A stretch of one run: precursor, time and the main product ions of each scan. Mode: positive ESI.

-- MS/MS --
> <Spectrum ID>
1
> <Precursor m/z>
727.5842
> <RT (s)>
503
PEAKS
181.0838(4)
193.0858(6)
195.0993(6)
209.0846(5)
223.0975(4)
237.1042(5)
239.0876(4)
279.1240(4)
295.1145(4)
323.1475(4)
351.1790(4)
447.3473(18)
448.3425(10)
685.4323(13)
686.4548(5)
724.6254(4)
725.5860(6)
727.5879(100)

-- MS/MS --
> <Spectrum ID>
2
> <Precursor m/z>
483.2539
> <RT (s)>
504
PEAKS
163.0696(40)
177.0859(48)
181.0846(45)
193.0836(45)
209.0812(72)
237.1072(79)
253.1435(43)
255.1210(39)
267.1208(71)
291.1644(35)
295.1524(50)
309.1336(43)
311.1487(39)
353.1954(44)
481.2464(100)
483.2551(47)

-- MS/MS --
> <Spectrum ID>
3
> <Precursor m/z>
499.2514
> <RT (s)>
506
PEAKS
151.0751(35)
181.0822(100)
193.0839(78)
197.0789(48)
209.0807(65)
237.1100(31)
253.1013(39)
283.1167(35)
295.1543(44)
309.1696(37)
311.1473(31)
497.2690(34)

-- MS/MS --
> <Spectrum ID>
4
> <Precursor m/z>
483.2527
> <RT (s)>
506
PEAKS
177.0881(45)
181.0824(62)
195.0979(100)
221.0757(33)
223.0897(36)
235.1310(48)
237.1103(80)
253.1043(47)
267.1206(30)
351.1769(59)
424.2130(31)
481.2433(52)
481.2732(52)
483.2534(53)

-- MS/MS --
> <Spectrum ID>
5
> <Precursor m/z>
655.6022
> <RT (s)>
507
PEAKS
181.0813(11)
193.0883(6)
195.1015(10)
197.0812(8)
206.0923(5)
223.0927(6)
237.0759(6)
237.1064(7)
253.1037(5)
269.1352(6)
279.1172(6)
295.1440(14)
309.1686(7)
325.1654(5)
353.1882(6)
367.1769(10)
653.3893(16)
655.5999(100)

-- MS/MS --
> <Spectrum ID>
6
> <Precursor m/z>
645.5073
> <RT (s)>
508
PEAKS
169.0463(1)
193.1192(1)
209.0776(1)
239.0890(1)
267.1221(1)
307.1903(2)
325.2135(2)
329.1587(1)
367.1718(1)
461.3596(10)
462.3635(3)
475.3812(6)
476.3815(3)
581.4483(1)
642.5897(2)
643.5220(2)
643.5857(1)
645.5057(100)

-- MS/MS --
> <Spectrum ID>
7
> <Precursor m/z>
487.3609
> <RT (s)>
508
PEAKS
195.1011(2)
197.0800(3)
209.0777(3)
221.1130(3)
485.2173(2)
485.3455(5)
487.3596(100)

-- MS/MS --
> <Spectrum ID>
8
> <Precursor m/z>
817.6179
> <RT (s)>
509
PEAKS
181.0872(6)
195.1019(5)
197.0758(5)
209.0843(4)
293.1288(3)
295.1493(4)
633.4659(23)
634.4786(6)
814.6299(8)
815.6403(5)
817.6177(100)

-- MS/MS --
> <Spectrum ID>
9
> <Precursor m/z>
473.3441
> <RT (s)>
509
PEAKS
193.0833(3)
209.0766(4)
267.1251(3)
471.3705(4)
473.3443(100)

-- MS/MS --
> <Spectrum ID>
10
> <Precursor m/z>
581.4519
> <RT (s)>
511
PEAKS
163.0712(3)
229.1165(3)
243.1331(100)
244.1357(11)
253.1031(4)
279.1194(3)
383.2950(7)
579.3438(6)
581.4508(87)

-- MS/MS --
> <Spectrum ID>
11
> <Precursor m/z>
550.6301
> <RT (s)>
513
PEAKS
181.0841(3)
209.0874(3)
265.2543(4)
298.3455(3)
323.1490(3)
333.2031(2)
385.3829(2)
547.3873(4)
548.4011(3)
548.6127(4)
550.6279(100)

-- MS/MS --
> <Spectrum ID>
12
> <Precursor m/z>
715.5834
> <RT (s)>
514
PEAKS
179.0671(2)
183.0612(2)
329.1617(2)
330.1609(3)
341.1580(3)
345.2690(3)
487.3821(2)
529.4250(17)
530.4315(4)
671.5353(2)
712.6334(3)
713.3967(3)
713.5714(69)
713.6428(7)
715.5867(100)

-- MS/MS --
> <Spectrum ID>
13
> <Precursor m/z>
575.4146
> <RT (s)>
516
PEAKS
195.0975(2)
293.1447(2)
347.2920(5)
573.3135(2)
573.4050(3)
573.4871(41)
575.4130(100)

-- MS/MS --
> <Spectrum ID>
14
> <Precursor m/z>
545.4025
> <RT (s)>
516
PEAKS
195.0994(4)
543.3643(3)
543.4028(7)
545.4032(100)

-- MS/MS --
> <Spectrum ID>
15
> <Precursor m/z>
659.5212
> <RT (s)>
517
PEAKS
179.0686(1)
221.1123(1)
323.2565(1)
329.1596(1)
349.2350(4)
363.2489(2)
391.2812(3)
392.2798(1)
405.2980(4)
406.2963(1)
419.3125(3)
420.3177(1)
475.3760(15)
476.3768(4)
477.3841(1)
617.4757(1)
618.4767(1)
659.5218(100)

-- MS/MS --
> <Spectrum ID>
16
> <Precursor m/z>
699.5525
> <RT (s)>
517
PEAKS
179.0672(2)
181.0820(2)
207.1331(2)
363.2511(3)
377.2656(34)
378.2709(7)
447.3434(18)
448.3463(6)
487.3770(2)
489.3906(11)
490.3977(3)
515.4058(17)
516.4066(3)
517.4224(11)
518.4231(2)
657.5037(2)
697.5872(2)
699.5545(100)

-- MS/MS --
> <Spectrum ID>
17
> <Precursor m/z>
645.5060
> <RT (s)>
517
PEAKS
179.0682(4)
195.0981(3)
197.0801(3)
209.0793(3)
255.1200(5)
309.1344(3)
329.1580(4)
337.1554(3)
433.3273(3)
643.3065(2)
643.5222(4)
645.5061(100)

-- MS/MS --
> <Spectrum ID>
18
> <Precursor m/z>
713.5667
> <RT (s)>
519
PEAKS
181.0829(4)
195.1006(5)
207.1364(6)
209.0786(8)
237.1109(6)
253.1028(5)
293.1375(5)
295.1509(4)
345.2744(4)
389.2637(10)
399.1929(6)
433.3291(11)
434.3351(5)
529.4216(16)
530.4266(6)
710.4911(5)
711.6436(4)
713.5707(100)

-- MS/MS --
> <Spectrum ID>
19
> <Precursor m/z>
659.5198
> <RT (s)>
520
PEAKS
181.0806(1)
349.2346(6)
350.2398(1)
363.2519(3)
364.2563(1)
405.2923(1)
433.3280(1)
461.3561(2)
462.3645(1)
475.3720(12)
476.3792(4)
477.3915(2)
478.3876(1)
545.4505(1)
617.4756(3)
618.4767(1)
657.5538(1)
659.5209(100)

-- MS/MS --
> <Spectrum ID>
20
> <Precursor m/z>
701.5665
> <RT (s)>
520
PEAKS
209.0770(1)
295.1509(1)
377.2643(2)
391.2842(2)
405.2955(4)
447.3440(37)
448.3450(10)
449.3484(1)
487.3779(3)
515.4069(11)
516.4125(4)
517.4147(1)
699.5505(40)
701.5665(100)

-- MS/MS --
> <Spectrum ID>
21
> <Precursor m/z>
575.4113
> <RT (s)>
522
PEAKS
181.0793(2)
193.0827(2)
195.0992(2)
209.0844(2)
235.0859(2)
237.1056(2)
339.2993(2)
516.3380(2)
573.3973(6)
573.4845(31)
575.4105(100)

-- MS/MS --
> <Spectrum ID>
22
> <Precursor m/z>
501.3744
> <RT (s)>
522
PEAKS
181.0814(4)
221.1115(3)
237.1112(3)
367.1620(3)
499.2495(3)
499.3246(4)
501.3726(100)

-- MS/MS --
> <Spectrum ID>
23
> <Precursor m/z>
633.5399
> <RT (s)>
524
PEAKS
193.0822(19)
211.1044(16)
309.2434(17)
329.1584(40)
347.2857(17)
631.3582(21)
631.4582(27)
633.5417(100)

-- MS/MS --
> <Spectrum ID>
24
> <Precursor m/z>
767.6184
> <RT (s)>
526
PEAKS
303.2299(7)
304.2348(2)
305.2379(1)
463.2273(1)
487.3763(24)
488.3797(7)
583.4691(17)
584.4737(7)
585.4785(2)
765.4087(1)
765.4899(2)
765.5308(2)
767.6161(100)

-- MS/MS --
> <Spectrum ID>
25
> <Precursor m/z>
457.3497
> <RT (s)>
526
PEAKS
197.0768(8)
253.1356(3)
265.1426(4)
295.1493(4)
455.2208(4)
455.2766(3)
457.3518(100)

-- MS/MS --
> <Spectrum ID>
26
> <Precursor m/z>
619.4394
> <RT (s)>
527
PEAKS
165.0832(2)
181.0817(3)
209.0763(3)
477.9845(3)
540.0120(6)
616.5420(3)
617.3967(4)
617.4368(6)
619.4393(100)

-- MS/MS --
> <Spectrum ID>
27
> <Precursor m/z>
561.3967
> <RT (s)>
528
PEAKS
180.1083(2)
181.0846(4)
197.0792(3)
559.3333(3)
559.3734(4)
559.4688(20)
561.3986(100)

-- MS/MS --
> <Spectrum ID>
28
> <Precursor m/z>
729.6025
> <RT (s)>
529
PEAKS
181.0811(2)
197.0809(2)
221.1483(2)
223.0950(2)
235.1303(2)
237.1082(2)
281.1022(2)
295.1510(2)
311.1493(2)
427.2024(2)
447.3440(21)
448.3463(8)
545.4577(9)
546.4575(7)
547.4756(2)
727.5876(5)
727.6616(2)
729.6013(100)

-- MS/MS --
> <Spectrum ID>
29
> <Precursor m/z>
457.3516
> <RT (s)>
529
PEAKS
195.0612(3)
195.0993(4)
197.0780(6)
237.1150(3)
295.1544(5)
443.3154(4)
457.3505(100)

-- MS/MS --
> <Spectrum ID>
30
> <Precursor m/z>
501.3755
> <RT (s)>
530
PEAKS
195.1012(4)
221.1123(3)
237.1060(5)
238.1112(3)
295.1526(5)
499.2821(3)
501.3755(100)

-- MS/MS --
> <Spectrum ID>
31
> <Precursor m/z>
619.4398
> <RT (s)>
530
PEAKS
269.1359(3)
393.9704(2)
540.0096(5)
559.4285(3)
617.4069(3)
617.4709(4)
619.4404(100)

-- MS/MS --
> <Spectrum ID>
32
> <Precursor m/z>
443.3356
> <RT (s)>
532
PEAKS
179.1040(3)
197.0743(4)
251.1240(4)
261.1319(3)
443.3341(100)

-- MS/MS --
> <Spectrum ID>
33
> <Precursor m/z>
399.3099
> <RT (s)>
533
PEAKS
179.0628(4)
209.0762(6)
267.1170(6)
397.3016(4)
399.3087(100)

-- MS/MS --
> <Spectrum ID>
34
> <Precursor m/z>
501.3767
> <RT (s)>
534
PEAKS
181.0845(5)
195.0966(3)
237.1113(7)
251.1273(3)
499.3661(3)
501.3745(100)

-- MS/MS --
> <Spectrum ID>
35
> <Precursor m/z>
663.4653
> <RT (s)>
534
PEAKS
181.0821(3)
433.3315(4)
434.3329(7)
595.4689(4)
659.5245(3)
660.5253(100)
661.4387(4)
661.5295(42)
663.4639(67)

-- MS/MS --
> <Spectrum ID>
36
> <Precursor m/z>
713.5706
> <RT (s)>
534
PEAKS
181.0808(2)
229.1176(2)
230.1238(2)
351.1820(2)
377.1925(1)
377.2685(4)
391.2814(10)
392.2843(3)
487.3732(4)
498.3633(2)
515.4060(1)
529.4221(25)
530.4256(8)
531.4310(3)
710.5756(2)
711.3897(1)
711.5869(3)
713.5703(100)

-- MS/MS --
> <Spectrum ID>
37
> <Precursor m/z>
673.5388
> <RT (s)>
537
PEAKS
181.0824(1)
349.2323(2)
350.2403(1)
363.2527(4)
364.2539(1)
377.2665(1)
405.2992(2)
406.3055(1)
419.3125(3)
461.3588(1)
475.3739(1)
489.3937(16)
490.3952(4)
491.3925(1)
631.4891(1)
671.4286(1)
671.5817(1)
673.5389(100)

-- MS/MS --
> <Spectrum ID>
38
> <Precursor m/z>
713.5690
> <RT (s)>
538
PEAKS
179.0665(2)
207.1356(2)
345.2790(3)
377.2670(2)
391.2814(31)
392.2870(6)
393.2870(2)
405.2993(2)
447.3383(2)
461.3578(6)
462.3604(3)
487.3763(2)
507.4455(2)
515.4045(3)
529.4250(18)
530.4255(6)
710.5653(2)
713.5690(100)

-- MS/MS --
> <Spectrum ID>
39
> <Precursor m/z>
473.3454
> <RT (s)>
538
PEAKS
179.0653(4)
181.0859(8)
193.0854(3)
471.3292(12)
473.3455(100)

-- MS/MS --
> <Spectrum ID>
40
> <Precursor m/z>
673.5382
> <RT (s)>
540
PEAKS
253.1088(1)
349.2329(2)
363.2493(4)
364.2526(1)
377.2672(2)
378.2694(1)
419.3159(1)
447.3470(1)
461.3578(1)
462.3621(1)
475.3752(1)
489.3903(15)
490.3940(4)
491.4008(2)
492.4012(1)
631.4890(3)
632.4877(1)
673.5383(100)

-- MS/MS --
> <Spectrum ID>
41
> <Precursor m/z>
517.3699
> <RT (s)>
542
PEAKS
181.0826(4)
197.0806(3)
223.0959(3)
515.3614(7)
515.4442(4)
517.3730(100)

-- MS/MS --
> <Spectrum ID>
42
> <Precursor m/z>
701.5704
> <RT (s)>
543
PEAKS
209.0797(1)
255.1190(1)
297.1308(1)
311.1411(1)
329.1489(1)
337.1611(1)
363.2526(8)
377.2662(31)
378.2675(8)
397.1814(2)
489.3922(3)
517.4230(18)
518.4240(6)
519.4432(2)
699.4796(1)
699.5688(2)
699.6205(2)
701.5689(100)

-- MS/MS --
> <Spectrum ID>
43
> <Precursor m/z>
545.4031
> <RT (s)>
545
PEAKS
195.1023(4)
237.1147(3)
543.2934(5)
543.3937(6)
545.4028(100)

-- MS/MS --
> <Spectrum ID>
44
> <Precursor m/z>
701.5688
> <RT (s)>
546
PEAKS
254.1060(1)
343.1689(1)
363.2491(2)
377.2253(1)
377.2652(11)
378.2691(3)
447.3435(2)
461.3607(1)
462.3699(1)
475.3819(1)
489.3948(2)
490.4008(1)
503.4101(1)
517.4223(14)
518.4257(4)
519.4247(1)
659.5217(1)
701.5683(100)

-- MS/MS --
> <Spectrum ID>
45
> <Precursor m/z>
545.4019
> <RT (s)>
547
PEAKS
543.3970(7)
545.4014(100)

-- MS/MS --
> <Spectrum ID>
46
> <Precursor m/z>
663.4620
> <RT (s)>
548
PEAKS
209.0746(4)
293.0954(4)
341.1626(4)
383.1778(4)
607.4128(4)
661.5336(4)
663.4655(100)

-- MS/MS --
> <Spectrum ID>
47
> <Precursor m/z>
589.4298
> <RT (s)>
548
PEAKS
181.0822(6)
197.0774(4)
253.1408(5)
255.1196(4)
293.1403(5)
324.3228(6)
341.3505(4)
408.4175(20)
426.4295(40)
427.4360(4)
587.4987(12)
589.4272(100)

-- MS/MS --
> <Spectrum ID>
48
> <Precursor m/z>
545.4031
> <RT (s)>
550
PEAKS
255.1206(3)
329.1584(3)
543.3832(5)
545.3992(100)

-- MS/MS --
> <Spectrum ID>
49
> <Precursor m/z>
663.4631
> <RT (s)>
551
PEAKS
195.1026(5)
323.1472(4)
329.1608(4)
335.1815(4)
413.3358(18)
552.3257(4)
661.4578(7)
661.5498(10)
663.4667(100)

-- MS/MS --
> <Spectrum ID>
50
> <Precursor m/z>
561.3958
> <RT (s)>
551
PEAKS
195.0953(4)
333.1673(3)
501.3865(3)
559.3851(16)
561.3970(100)

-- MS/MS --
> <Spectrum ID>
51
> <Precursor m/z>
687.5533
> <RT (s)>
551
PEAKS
179.0686(3)
181.0828(6)
195.0947(4)
235.1296(2)
237.1112(3)
255.1168(3)
329.1580(4)
349.1635(2)
381.1922(3)
385.1814(4)
433.3292(13)
434.3260(3)
627.6035(2)
684.6339(3)
685.4314(18)
685.5635(4)
685.6467(10)
687.5530(100)

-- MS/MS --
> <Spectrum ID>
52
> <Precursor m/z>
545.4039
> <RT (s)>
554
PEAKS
205.0827(3)
543.2521(3)
543.3857(5)
543.4288(4)
545.4011(100)

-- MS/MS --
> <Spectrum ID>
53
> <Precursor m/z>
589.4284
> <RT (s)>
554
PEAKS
197.0779(7)
209.0746(4)
255.1156(4)
341.1554(4)
587.4394(7)
587.5077(5)
589.4272(100)

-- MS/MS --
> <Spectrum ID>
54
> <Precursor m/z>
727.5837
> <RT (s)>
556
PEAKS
181.0793(2)
195.1015(3)
197.0755(4)
223.0921(2)
237.1065(3)
253.1452(2)
391.2780(3)
405.2978(4)
487.3797(5)
543.4388(28)
544.4437(7)
545.4493(2)
685.4282(4)
686.4362(3)
687.4377(3)
725.3664(2)
725.6707(3)
727.5856(100)

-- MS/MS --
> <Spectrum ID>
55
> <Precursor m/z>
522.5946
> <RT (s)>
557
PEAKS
209.0744(3)
211.0977(4)
221.1126(4)
235.1313(3)
237.1091(4)
239.0918(3)
251.1275(6)
270.3124(4)
295.1555(3)
463.2238(3)
519.3857(5)
520.2587(4)
522.5971(100)

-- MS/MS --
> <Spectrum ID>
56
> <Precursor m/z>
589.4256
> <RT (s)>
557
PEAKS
197.0777(5)
235.1283(4)
329.1586(4)
501.3885(4)
587.4103(6)
589.4277(100)

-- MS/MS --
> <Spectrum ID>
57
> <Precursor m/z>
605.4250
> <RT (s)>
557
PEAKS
205.0819(5)
221.0782(5)
249.1102(6)
281.1041(4)
293.1352(4)
329.1558(5)
602.5446(6)
603.3972(8)
605.4236(100)

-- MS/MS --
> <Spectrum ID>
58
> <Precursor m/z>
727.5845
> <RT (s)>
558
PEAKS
163.0707(2)
195.0967(2)
197.0807(2)
209.0776(2)
239.1239(2)
251.1241(2)
283.1108(2)
391.2834(5)
405.2972(13)
406.2967(2)
487.3750(3)
515.4136(2)
543.4381(18)
544.4404(7)
545.4507(4)
685.4388(4)
725.6611(2)
727.5845(100)

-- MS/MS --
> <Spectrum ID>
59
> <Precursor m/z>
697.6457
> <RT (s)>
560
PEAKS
193.0806(5)
197.0774(5)
223.0910(7)
255.1212(10)
263.1607(5)
323.1439(5)
325.1606(5)
329.1540(5)
694.4659(15)
695.4169(5)
695.4756(5)
695.5193(5)
697.6451(100)

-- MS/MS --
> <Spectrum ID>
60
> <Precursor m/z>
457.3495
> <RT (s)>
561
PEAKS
181.0826(4)
209.0744(5)
221.1212(4)
255.1175(4)
455.3273(4)
457.3501(100)

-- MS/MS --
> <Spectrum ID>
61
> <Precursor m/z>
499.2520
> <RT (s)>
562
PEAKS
181.0826(100)
197.0769(27)
209.0760(50)
237.1048(38)
253.1400(36)
496.5696(27)
497.2843(28)
499.2586(26)

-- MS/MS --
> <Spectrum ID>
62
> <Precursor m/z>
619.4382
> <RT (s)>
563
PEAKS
165.0498(3)
179.1020(3)
181.0851(3)
235.1321(3)
255.1170(4)
363.1797(3)
434.4332(3)
435.4472(3)
477.9930(3)
529.4267(3)
539.9952(6)
616.4594(3)
617.3901(5)
617.4709(5)
619.4407(100)

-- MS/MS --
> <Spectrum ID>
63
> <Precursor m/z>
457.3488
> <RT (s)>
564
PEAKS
163.0707(4)
195.0977(4)
197.0758(5)
207.1005(5)
209.0750(3)
237.1108(4)
255.1228(4)
267.1268(3)
454.4318(4)
457.3513(100)

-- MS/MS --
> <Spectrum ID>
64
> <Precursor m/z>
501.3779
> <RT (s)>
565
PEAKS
179.0689(4)
179.1026(4)
181.0846(3)
195.1006(5)
209.0750(3)
223.0941(3)
237.1131(5)
251.1270(3)
255.1234(4)
277.1481(3)
443.3080(3)
499.3596(3)
501.3759(100)

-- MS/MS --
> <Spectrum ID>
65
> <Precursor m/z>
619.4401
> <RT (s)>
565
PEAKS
191.1025(3)
277.1324(3)
291.1187(3)
329.1555(6)
347.1796(2)
379.2100(3)
540.0088(5)
617.3342(5)
617.4406(4)
619.4399(100)

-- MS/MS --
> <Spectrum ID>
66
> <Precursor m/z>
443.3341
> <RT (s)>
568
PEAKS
181.0802(3)
195.0995(3)
235.1295(2)
255.1240(3)
261.1285(2)
441.3188(2)
443.3340(100)

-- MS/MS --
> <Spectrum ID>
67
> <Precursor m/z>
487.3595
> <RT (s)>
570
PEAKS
181.0793(2)
485.3552(3)
487.3599(100)

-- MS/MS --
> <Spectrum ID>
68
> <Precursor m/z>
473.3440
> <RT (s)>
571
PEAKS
471.3194(8)
471.3706(3)
473.3447(100)

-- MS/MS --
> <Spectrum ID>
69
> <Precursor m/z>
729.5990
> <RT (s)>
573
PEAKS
181.0796(1)
239.0926(1)
329.1502(1)
686.4461(1)
687.5502(3)
688.5565(1)
727.6243(1)
729.5991(100)

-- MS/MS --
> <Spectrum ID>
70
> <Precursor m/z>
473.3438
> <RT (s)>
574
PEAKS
193.0836(4)
197.0749(4)
471.3362(6)
473.3426(100)

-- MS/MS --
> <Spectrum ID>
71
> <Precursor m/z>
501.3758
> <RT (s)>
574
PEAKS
165.0859(3)
179.0669(3)
181.0832(6)
183.0606(3)
252.1256(3)
253.1395(4)
255.1219(3)
256.1194(2)
367.2125(2)
445.2551(3)
501.3747(100)

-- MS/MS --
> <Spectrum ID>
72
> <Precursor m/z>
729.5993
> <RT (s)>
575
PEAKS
181.0816(1)
685.4467(1)
687.5505(3)
688.5572(1)
729.5995(100)

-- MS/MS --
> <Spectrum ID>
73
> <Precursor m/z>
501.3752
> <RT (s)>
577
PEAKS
181.0827(6)
183.0618(3)
499.2820(3)
499.3622(4)
501.3758(100)

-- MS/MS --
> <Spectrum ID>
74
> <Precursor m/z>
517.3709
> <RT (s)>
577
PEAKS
177.0837(4)
181.0818(5)
237.1063(4)
251.1249(4)
347.1887(3)
515.2519(3)
515.3575(16)
515.4437(7)
517.3708(100)

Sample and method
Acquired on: maXis
Preparation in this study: Chemically synthesized acyl ester mixtures; LC-MS/MS on Bruker maXis HD Q-ToF, Kinetex polar C18 column, water/acetonitrile with 0.1% formic acid gradient, positive mode.
Sample: method: LC-MS/MS, maXis Q-ToF, positive mode; run type: standard; material: synthetic acyl ester mixture with fatty acid C11:1
Project: Synthetic mixtures of acyl esters
Tags: acyl esters, lipid
